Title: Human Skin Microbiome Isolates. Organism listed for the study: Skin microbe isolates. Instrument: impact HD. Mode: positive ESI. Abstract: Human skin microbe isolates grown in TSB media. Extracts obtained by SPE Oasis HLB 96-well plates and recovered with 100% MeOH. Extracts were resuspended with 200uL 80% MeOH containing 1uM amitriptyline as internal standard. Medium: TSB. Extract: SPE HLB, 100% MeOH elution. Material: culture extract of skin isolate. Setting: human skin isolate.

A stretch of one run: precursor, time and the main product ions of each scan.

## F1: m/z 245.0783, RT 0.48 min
70.0265	4
84.0084	2
84.0442	2
125.0412	43
126.0446	2
153.0760	12
181.0741	100
182.0772	6

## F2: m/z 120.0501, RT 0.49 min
64.9984	4
77.0009	41
78.0059	3
80.9960	4
91.0192	56
92.0231	4
93.0360	4
95.0151	15
102.0129	7
103.0211	100
104.0244	14
105.0118	16
118.0332	7
120.0508	12

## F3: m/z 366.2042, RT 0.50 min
86.0605	6
110.0393	100
111.0420	6
120.0504	12
138.0384	8
156.0509	11
166.0364	59
178.1104	24
190.1117	8
223.1362	17
234.1055	33
235.1016	27
251.1331	30
253.1127	9

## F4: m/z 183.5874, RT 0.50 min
70.0265	4
83.0240	10
86.0606	9
93.0100	12
110.0393	100
111.0416	4
116.0391	3
125.0412	2
156.0510	5
181.0738	3

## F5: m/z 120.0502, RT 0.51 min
64.9991	3
77.0006	28
78.0041	4
91.0197	36
93.0325	3
95.0142	11
102.0132	10
103.0211	100
104.0240	8
105.0119	13
118.0341	5
120.0496	16

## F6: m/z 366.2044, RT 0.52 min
86.0604	6
110.0394	100
111.0420	5
120.0503	9
138.0381	7
156.0510	11
166.0364	57
178.1107	22
190.1117	8
223.1361	17
234.1056	30
235.1020	26
251.1336	30
253.1133	8

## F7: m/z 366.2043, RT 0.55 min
110.0392	100
120.0505	13
136.0474	7
138.0376	7
156.0511	13
166.0363	49
178.1109	19
181.0744	17
190.1122	8
203.0816	8
223.1361	17
234.1055	27
235.1018	24
251.1339	26

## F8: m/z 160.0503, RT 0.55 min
103.0215	3
105.0374	2
115.0231	23
117.0262	18
118.0339	3
130.0360	100
131.0411	10
132.0520	26
133.0548	3
142.0374	7
143.0455	29
144.0491	2
158.0338	3
160.0504	36

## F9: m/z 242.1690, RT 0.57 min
84.0446	29
85.0037	14
86.0606	18
112.0439	19
113.0030	16
113.0760	41
125.0411	35
141.0748	61
152.1172	32
153.0764	8
170.0805	11
181.0741	100
197.1434	38
225.1408	56

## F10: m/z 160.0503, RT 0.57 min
103.0214	2
115.0228	22
117.0266	19
118.0326	2
130.0361	100
131.0410	11
132.0518	27
142.0373	7
143.0455	29
158.0343	4
160.0503	38

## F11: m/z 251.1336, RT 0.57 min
82.0159	4
83.0240	4
93.0094	4
95.0259	3
110.0392	60
119.0045	6
136.0335	100
137.0357	10
166.0363	6
178.1103	20
195.0912	9
223.1358	5
234.1052	3
251.1332	13

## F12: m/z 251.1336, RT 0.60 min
82.0158	8
83.0237	6
93.0102	6
95.0258	5
110.0394	99
111.0413	5
119.0049	7
136.0334	100
137.0360	11
166.0358	10
178.1104	33
195.0908	9
223.1361	9
251.1330	19

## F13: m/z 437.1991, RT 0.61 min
70.0261	18
86.0605	5
110.0393	24
136.0474	78
137.0506	6
147.0497	5
156.0509	23
203.0816	100
204.0854	13
207.0923	23
208.0951	4
230.0952	5
235.0968	6
244.1124	7

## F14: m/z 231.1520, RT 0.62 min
69.0307	10
70.0264	31
84.0448	4
85.0035	6
86.0072	4
86.0607	100
87.0638	6
107.0167	5
110.0396	9
113.0762	9
114.0790	9
141.0747	13
142.0784	14
159.0664	11

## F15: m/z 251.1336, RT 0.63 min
82.0158	8
83.0238	5
86.0608	6
93.0103	7
95.0258	6
110.0392	100
120.0501	4
136.0335	28
166.0357	9
178.1103	33
195.0909	6
223.1357	8
234.1058	7
251.1335	19

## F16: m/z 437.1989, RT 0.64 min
70.0260	16
86.0606	4
110.0391	19
136.0474	76
137.0508	8
156.0506	20
201.1023	2
203.0817	100
204.0846	11
207.0923	21
208.0958	3
230.0954	3
235.0966	4
322.1754	2

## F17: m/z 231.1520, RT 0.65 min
69.0306	11
70.0263	43
72.0426	3
85.0033	7
86.0606	100
87.0631	4
107.0170	6
110.0395	10
113.0764	9
114.0793	9
136.0479	3
141.0744	10
142.0781	12
159.0668	9

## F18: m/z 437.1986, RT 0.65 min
70.0262	14
86.0603	5
110.0394	20
136.0475	70
137.0509	8
156.0510	23
201.1026	3
203.0818	100
204.0850	11
207.0921	21
208.0944	3
230.0952	4
235.0920	3
322.1752	2

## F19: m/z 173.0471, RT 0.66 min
102.0130	3
103.0213	15
118.0354	3
128.0204	19
129.0270	6
130.0360	100
131.0392	6
133.0236	6
145.0490	62
146.0328	12
155.0342	2
161.0226	4
173.0471	62

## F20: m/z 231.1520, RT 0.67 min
69.0307	10
70.0263	37
72.0425	6
84.0445	3
85.0032	5
86.0606	100
87.0636	4
107.0168	5
110.0392	9
113.0757	9
114.0793	8
141.0741	8
142.0770	11
159.0664	7

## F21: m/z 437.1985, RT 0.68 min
70.0262	18
86.0611	7
110.0392	28
120.0503	3
136.0475	72
137.0506	8
156.0507	31
203.0816	100
204.0847	9
207.0921	23
208.0952	3
230.0950	5
235.0966	4
322.1748	4

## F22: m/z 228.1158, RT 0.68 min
70.0262	11
84.0443	4
85.0037	24
86.0606	21
96.0464	11
110.0394	4
113.0030	9
113.0758	59
114.0786	3
124.0457	3
141.0747	100
142.0779	4
169.0726	13
211.0875	12

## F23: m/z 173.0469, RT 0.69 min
77.0010	2
103.0211	14
118.0333	3
128.0201	19
129.0265	6
130.0360	100
131.0395	6
133.0236	8
145.0489	65
146.0329	11
146.0523	5
155.0337	3
161.0222	3
173.0470	60

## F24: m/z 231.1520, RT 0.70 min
69.0308	12
70.0263	19
72.0420	5
84.0451	4
85.0038	5
86.0606	100
87.0637	4
107.0169	4
110.0395	8
113.0757	5
114.0795	7
141.0747	8
142.0778	11
159.0660	3

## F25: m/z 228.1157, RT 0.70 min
69.0311	4
70.0263	6
84.0446	4
85.0036	27
86.0607	24
96.0465	11
110.0395	3
113.0035	9
113.0759	59
124.0452	4
141.0747	100
142.0774	4
169.0727	17
211.0876	15

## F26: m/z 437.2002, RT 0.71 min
70.0264	23
86.0603	19
110.0393	88
120.0498	7
136.0473	84
137.0505	12
156.0511	96
156.1119	7
157.0534	8
203.0818	100
204.0856	12
207.0923	22
230.0945	14
235.1007	10

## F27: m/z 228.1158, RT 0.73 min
69.0311	2
70.0263	3
84.0446	4
85.0036	24
86.0605	23
96.0464	10
113.0033	10
113.0758	58
114.0785	2
124.0456	4
141.0745	100
142.0776	5
169.0730	16
211.0872	16

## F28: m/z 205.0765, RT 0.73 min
91.0193	8
115.0230	20
117.0276	15
118.0343	100
130.0359	17
132.0520	28
142.0376	23
143.0455	43
144.0533	39
146.0330	85
147.0365	5
159.0660	14
170.0359	19
188.0481	12

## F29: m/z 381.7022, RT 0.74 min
91.0190	5
110.0399	7
119.0185	10
120.0499	5
129.0732	34
136.0473	100
137.0509	9
147.0173	10
156.0512	10
181.0746	13
215.1194	25
239.0966	6
239.1320	14
240.1164	14

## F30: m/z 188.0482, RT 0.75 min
91.0193	28
115.0229	44
116.0285	8
117.0273	21
118.0344	100
119.0374	5
127.0252	2
128.0208	3
142.0375	28
143.0455	76
144.0524	23
146.0331	27
155.0342	3
170.0357	9

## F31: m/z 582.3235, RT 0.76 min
84.0446	9
129.0366	5
129.0731	100
130.0763	9
212.0840	3
215.1195	50
216.1227	6
240.0801	5
240.1167	21
343.2236	9
351.1563	9
368.1839	7
465.2414	7
582.3228	50

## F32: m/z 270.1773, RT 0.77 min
70.0265	3
86.0606	5
98.0260	24
110.0361	4
113.0759	6
138.0993	12
141.0750	13
166.0982	17
183.1262	72
184.1295	6
211.1240	100
212.1272	9
253.1485	5
270.1765	16

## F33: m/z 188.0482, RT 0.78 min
91.0192	25
115.0229	44
116.0282	8
117.0271	20
118.0344	100
119.0376	5
127.0240	2
128.0205	4
142.0376	26
143.0456	74
144.0527	23
146.0330	27
155.0347	3
170.0355	9

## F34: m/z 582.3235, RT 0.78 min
84.0449	8
129.0366	5
129.0730	100
130.0760	8
212.0826	4
215.1194	45
216.1225	7
240.0807	4
240.1168	19
343.2228	8
351.1564	8
368.1831	7
465.2400	8
582.3223	49

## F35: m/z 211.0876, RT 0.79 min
70.0256	20
84.0452	17
85.0036	61
86.0607	44
96.0470	29
110.0389	27
113.0026	18
113.0758	100
123.0620	21
135.0630	20
138.0998	29
141.0745	91
149.0814	20
154.0470	29

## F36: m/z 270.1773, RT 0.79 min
70.0257	3
86.0609	5
98.0262	23
113.0761	6
138.0998	11
141.0744	11
166.0982	14
182.1420	2
183.1264	71
184.1287	6
211.1237	100
212.1272	10
253.1485	5
270.1769	18

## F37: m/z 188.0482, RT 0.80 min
91.0192	24
103.0209	2
115.0230	41
116.0275	6
117.0268	20
118.0342	100
119.0374	6
128.0203	4
142.0376	24
143.0456	70
144.0527	23
146.0329	26
155.0338	3
170.0358	9

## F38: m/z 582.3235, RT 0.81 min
84.0445	8
129.0367	5
129.0731	100
130.0760	8
215.1193	46
216.1225	7
240.0800	5
240.1169	18
241.1200	3
343.2231	9
351.1566	9
368.1831	7
465.2405	7
582.3235	50

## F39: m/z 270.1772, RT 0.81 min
86.0606	6
98.0262	24
110.0309	3
113.0761	6
138.0997	14
141.0747	13
166.0983	16
182.1423	3
183.1264	70
184.1294	7
211.1241	100
212.1269	9
253.1494	6
270.1772	14

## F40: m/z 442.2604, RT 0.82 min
70.0261	27
86.0606	16
130.0205	14
133.0320	14
147.0495	48
169.1097	8
173.1043	25
185.1420	12
213.0671	25
227.0836	12
230.0950	100
231.0978	13
244.1120	86
245.1142	8

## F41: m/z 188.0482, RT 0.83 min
91.0191	23
115.0230	41
116.0288	8
117.0268	22
118.0344	100
119.0375	6
127.0243	3
128.0199	4
142.0376	25
143.0455	71
144.0529	22
146.0327	28
155.0351	3
170.0354	10

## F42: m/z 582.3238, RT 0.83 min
84.0446	8
129.0364	5
129.0730	100
130.0763	9
215.1193	47
216.1223	8
240.0802	5
240.1169	20
241.1196	3
343.2229	8
351.1555	9
368.1830	6
465.2408	6
582.3231	49

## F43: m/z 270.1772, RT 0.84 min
86.0607	5
98.0261	24
110.0293	4
113.0759	6
138.0999	12
141.0744	13
166.0981	16
182.1418	2
183.1265	74
184.1297	7
211.1239	100
212.1271	9
253.1494	5
270.1768	17

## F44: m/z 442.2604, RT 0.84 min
70.0264	20
86.0606	13
130.0208	11
133.0320	12
147.0495	39
169.1094	6
173.1046	21
185.1417	13
213.0671	24
227.0842	10
230.0950	100
231.0977	12
244.1120	76
245.1144	7

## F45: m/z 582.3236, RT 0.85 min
84.0446	9
129.0369	5
129.0730	100
130.0761	9
212.0833	3
215.1196	45
216.1228	6
240.0803	5
240.1168	20
343.2231	8
351.1571	8
368.1836	7
465.2405	7
582.3232	45

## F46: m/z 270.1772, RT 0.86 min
86.0607	5
98.0263	25
110.0293	3
113.0762	6
138.0999	13
141.0749	13
166.0979	14
182.1426	3
183.1265	75
184.1296	5
211.1240	100
212.1275	8
253.1494	5
270.1770	15

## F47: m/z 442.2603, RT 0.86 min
70.0262	19
86.0607	14
130.0207	10
133.0322	13
147.0495	34
169.1089	6
173.1043	19
185.1420	12
213.0672	24
227.0847	10
230.0953	100
231.0984	13
244.1120	68
245.1153	6

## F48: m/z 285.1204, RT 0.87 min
70.0260	5
82.0155	8
83.0239	6
84.0446	5
93.0097	5
110.0394	100
120.0502	40
130.0358	5
166.0362	9
212.0981	36
213.1013	5
257.1227	10
268.0924	8
285.1202	25

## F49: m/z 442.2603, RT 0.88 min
70.0263	26
86.0605	17
130.0208	12
133.0320	14
147.0495	36
169.1093	6
173.1045	18
185.1422	12
213.0667	25
227.0839	10
230.0952	100
231.0980	11
244.1119	64
245.1143	5

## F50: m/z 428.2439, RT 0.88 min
70.0266	6
86.0609	6
130.0207	11
144.0536	6
146.0332	30
147.0497	34
157.1079	9
159.0658	6
188.0484	100
205.0767	14
211.0878	6
227.0843	7
244.1119	58
245.1150	8

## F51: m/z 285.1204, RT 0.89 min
82.0164	7
83.0235	7
93.0104	5
110.0393	100
111.0422	5
120.0503	36
130.0359	6
130.9732	5
166.0373	7
212.0984	41
213.1014	5
257.1232	11
268.0919	8
285.1195	22

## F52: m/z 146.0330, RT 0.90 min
90.0111	7
91.0194	100
111.9892	7
112.9970	16
115.0228	26
116.0276	14
117.0267	78
118.0343	69
126.0094	7
127.0249	5
128.0202	11
143.0452	35
144.0532	37
146.0340	7

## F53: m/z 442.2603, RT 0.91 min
70.0263	26
86.0607	17
130.0208	11
133.0322	12
147.0496	35
169.1087	4
173.1045	19
185.1423	13
213.0671	25
227.0836	9
230.0950	100
231.0977	12
244.1119	66
245.1146	6

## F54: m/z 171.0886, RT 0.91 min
72.0423	22
85.0043	5
86.0610	14
98.0623	28
113.0031	18
114.0097	5
115.0226	100
116.0255	16
126.0616	8
130.0360	7
140.0224	9
142.0377	23
145.0502	8
171.0878	6

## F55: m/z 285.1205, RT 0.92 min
70.0260	6
82.0159	7
83.0236	7
93.0098	5
110.0393	100
111.0423	5
120.0505	43
130.0359	5
166.0356	10
212.0984	44
213.1019	5
257.1230	12
268.0930	7
285.1201	27

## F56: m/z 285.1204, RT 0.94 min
82.0157	7
83.0238	8
93.0103	5
110.0393	100
111.0422	5
120.0503	39
130.0359	5
130.9724	3
166.0356	9
212.0980	38
213.1005	4
257.1232	11
268.0937	7
285.1204	26

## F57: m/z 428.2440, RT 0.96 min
70.0262	13
86.0608	10
129.0734	4
130.0209	19
144.0532	4
146.0334	17
147.0495	57
157.1081	14
188.0485	56
205.0769	8
211.0878	6
227.0843	13
244.1120	100
245.1145	13

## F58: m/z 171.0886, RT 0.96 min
70.0252	7
72.0417	18
86.0608	34
98.0629	50
113.0031	23
114.0104	17
114.0600	13
115.0232	100
116.0255	20
126.0629	11
128.0286	20
130.0372	8
142.0366	12
171.0891	11

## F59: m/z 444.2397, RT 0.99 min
70.0263	32
86.0607	20
130.0209	19
133.0323	14
147.0495	55
173.1045	29
185.1423	14
188.0483	18
213.0672	27
227.0843	14
230.0951	100
231.0982	8
244.1118	99
245.1152	13

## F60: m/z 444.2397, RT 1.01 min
70.0262	25
86.0607	16
130.0204	19
133.0320	10
147.0496	59
173.1046	32
185.1416	10
188.0482	6
213.0668	20
227.0843	14
230.0949	70
231.0978	5
244.1119	100
245.1151	13

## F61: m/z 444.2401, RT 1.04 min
70.0262	22
86.0606	14
130.0208	20
133.0323	8
147.0495	58
148.0521	4
169.1089	6
173.1046	33
185.1426	7
213.0676	15
227.0840	15
230.0950	50
244.1119	100
245.1148	12

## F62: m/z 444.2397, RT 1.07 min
70.0262	20
86.0608	13
130.0208	18
133.0318	5
147.0494	58
148.0529	5
169.1092	7
173.1046	32
185.1428	4
213.0671	9
227.0839	13
230.0951	31
244.1119	100
245.1151	13

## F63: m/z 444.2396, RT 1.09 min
70.0263	16
86.0604	11
130.0208	20
147.0496	62
148.0527	4
169.1095	10
173.1044	30
174.1086	4
197.1064	5
213.0677	5
227.0840	17
230.0954	16
244.1119	100
245.1149	15

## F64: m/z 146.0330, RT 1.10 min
77.0011	4
91.0191	16
95.0134	1
104.0166	7
105.0098	1
112.9978	2
115.0230	2
117.0266	11
118.0344	9
128.0203	9
129.0166	1
143.0447	3
144.0530	2
146.0331	100

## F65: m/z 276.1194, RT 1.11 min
84.0080	11
84.0444	2
91.0188	5
103.0212	4
120.0504	100
121.0536	7
175.0623	4
186.0686	12
231.0941	18
259.0921	3
259.1274	3

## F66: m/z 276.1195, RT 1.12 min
84.0083	10
91.0195	4
103.0212	4
120.0504	100
121.0536	6
175.0630	3
186.0687	12
231.0942	16
259.0908	2

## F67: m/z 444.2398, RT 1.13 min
70.0261	14
86.0605	6
130.0207	15
147.0496	56
148.0525	4
169.1094	15
173.1045	27
197.1075	9
199.0868	4
227.0838	16
230.0956	8
244.1118	100
245.1142	14
263.0894	6

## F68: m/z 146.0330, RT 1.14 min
77.0016	4
91.0192	14
92.0222	1
104.0171	5
105.0118	1
111.9905	1
112.9978	3
115.0227	2
117.0264	11
118.0342	9
128.0196	7
143.0446	3
144.0529	3
146.0329	100

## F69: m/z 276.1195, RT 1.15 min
84.0082	14
91.0191	3
103.0213	4
120.0503	100
121.0541	7
130.0361	2
175.0633	3
186.0691	12
231.0940	14
259.0917	2

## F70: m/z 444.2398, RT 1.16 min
70.0264	15
86.0606	10
129.0739	6
130.0210	19
147.0496	54
169.1091	29
173.1042	29
197.1070	12
227.0840	22
230.0942	8
244.1118	100
245.1150	13
263.0898	11
329.1720	7

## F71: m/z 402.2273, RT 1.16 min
72.0428	23
86.0608	42
110.0394	7
120.0506	9
129.0728	52
133.0323	100
143.0906	20
144.0537	18
157.0717	16
171.0885	58
197.1059	8
215.0819	10
232.1096	14
235.0919	8

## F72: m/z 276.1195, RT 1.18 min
84.0081	13
91.0191	3
103.0212	4
120.0503	100
121.0537	7
175.0627	2
186.0687	12
231.0943	16
259.0905	3

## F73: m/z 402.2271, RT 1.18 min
72.0421	21
86.0606	40
110.0389	8
129.0729	55
133.0321	100
134.0342	6
143.0907	19
144.0531	15
157.0713	21
171.0888	54
172.0911	6
197.1067	8
215.0827	6
232.1105	17

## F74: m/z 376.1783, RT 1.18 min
70.0261	39
86.0608	10
116.0396	39
120.0497	10
129.0726	15
136.0472	100
137.0511	12
229.1358	9
233.1103	98
234.1125	14
239.1212	9
261.1073	7
279.1203	19
312.1796	12

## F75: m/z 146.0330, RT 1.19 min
77.0011	3
91.0194	16
95.0148	1
104.0164	6
105.0127	1
111.9903	1
112.9977	1
115.0229	3
117.0266	12
118.0344	8
128.0203	8
143.0452	4
144.0526	4
146.0329	100

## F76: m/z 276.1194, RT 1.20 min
84.0083	13
91.0196	2
103.0212	4
120.0503	100
121.0540	6
130.0349	2
186.0684	12
203.0976	2
231.0943	16
259.0904	3

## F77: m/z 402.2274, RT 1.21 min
72.0423	24
86.0604	39
110.0397	7
129.0730	48
130.0762	5
133.0319	100
134.0343	7
143.0905	18
144.0534	16
157.0719	16
171.0887	51
172.0920	5
215.0824	8
232.1106	16

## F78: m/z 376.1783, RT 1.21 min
70.0259	36
86.0601	10
116.0395	39
119.0199	6
120.0497	7
129.0728	14
136.0474	100
137.0511	10
143.0901	7
233.1102	88
234.1131	13
261.1069	8
279.1191	12
312.1800	7

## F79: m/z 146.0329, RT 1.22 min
77.0013	4
91.0195	13
95.0148	2
103.0209	1
104.0164	6
105.0114	1
112.9988	2
115.0241	2
117.0265	11
118.0339	9
128.0199	8
143.0454	2
144.0532	3
146.0331	100

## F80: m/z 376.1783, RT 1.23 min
70.0264	35
86.0608	10
116.0393	35
120.0512	8
129.0723	14
136.0475	97
137.0503	11
143.0900	5
171.0885	5
233.1101	100
234.1129	11
261.1059	8
279.1190	16
312.1781	6

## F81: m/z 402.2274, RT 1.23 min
72.0425	25
86.0605	40
87.0190	6
110.0388	6
129.0731	49
133.0322	100
134.0351	6
143.0905	17
144.0535	8
157.0713	18
171.0886	45
215.0833	9
232.1111	12
270.1639	7

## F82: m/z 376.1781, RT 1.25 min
70.0262	41
72.0422	5
86.0612	9
116.0396	37
120.0502	9
129.0728	14
136.0473	100
137.0507	8
143.0895	5
171.0891	6
233.1102	87
234.1135	12
261.1067	7
279.1184	17

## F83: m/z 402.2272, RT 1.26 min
72.0423	22
86.0602	42
87.0193	6
110.0392	6
120.0499	6
129.0732	45
133.0321	100
143.0912	25
144.0536	14
157.0721	15
171.0886	45
172.0927	7
215.0828	8
232.1111	11

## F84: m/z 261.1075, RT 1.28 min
70.0263	18
91.0192	19
107.0166	100
108.0199	6
113.0394	15
119.0187	11
120.0504	22
136.0473	58
147.0172	6
154.0475	36
155.0555	27
175.0633	7
188.0843	9
261.1089	8

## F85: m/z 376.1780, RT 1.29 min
70.0260	33
72.0422	5
86.0604	8
116.0392	30
119.0194	4
120.0499	7
129.0729	13
136.0474	100
137.0499	7
171.0889	5
233.1100	81
234.1130	12
261.1074	9
279.1188	15

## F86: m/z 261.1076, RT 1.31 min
70.0263	16
91.0192	14
107.0167	100
108.0204	6
113.0397	15
119.0187	11
120.0505	17
136.0474	62
147.0171	8
154.0476	36
155.0552	27
188.0849	9
197.1073	6
261.1082	7

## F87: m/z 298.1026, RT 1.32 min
70.0257	76
84.0445	97
86.0607	75
110.0387	43
114.0600	30
120.0505	100
121.0536	29
129.0733	77
130.0570	37
136.0336	85
137.0503	27
164.0684	36
244.1481	45
298.1025	41

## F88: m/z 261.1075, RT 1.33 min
70.0263	15
91.0193	18
107.0166	100
113.0393	17
119.0185	11
120.0504	22
136.0475	59
147.0173	8
154.0476	35
155.0553	24
175.0630	7
188.0849	9
197.1075	7
261.1067	8

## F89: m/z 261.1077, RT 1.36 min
70.0263	14
91.0195	16
98.0258	6
107.0169	100
113.0394	16
119.0185	13
120.0503	22
136.0474	59
147.0171	6
154.0476	36
155.0553	24
188.0844	8
197.1072	7
261.1070	8

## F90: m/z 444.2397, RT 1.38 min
70.0264	23
86.0609	14
129.0731	16
130.0209	19
147.0493	56
169.1092	30
173.1045	25
197.1073	18
199.0868	13
227.0838	14
244.1113	100
244.1481	14
245.1135	16
263.0903	25

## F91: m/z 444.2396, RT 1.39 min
70.0263	31
84.0448	14
129.0724	16
130.0208	24
147.0497	59
169.1095	33
173.1048	31
183.1269	14
197.1069	15
227.0835	14
244.1121	100
244.1483	14
245.1146	19
263.0899	23
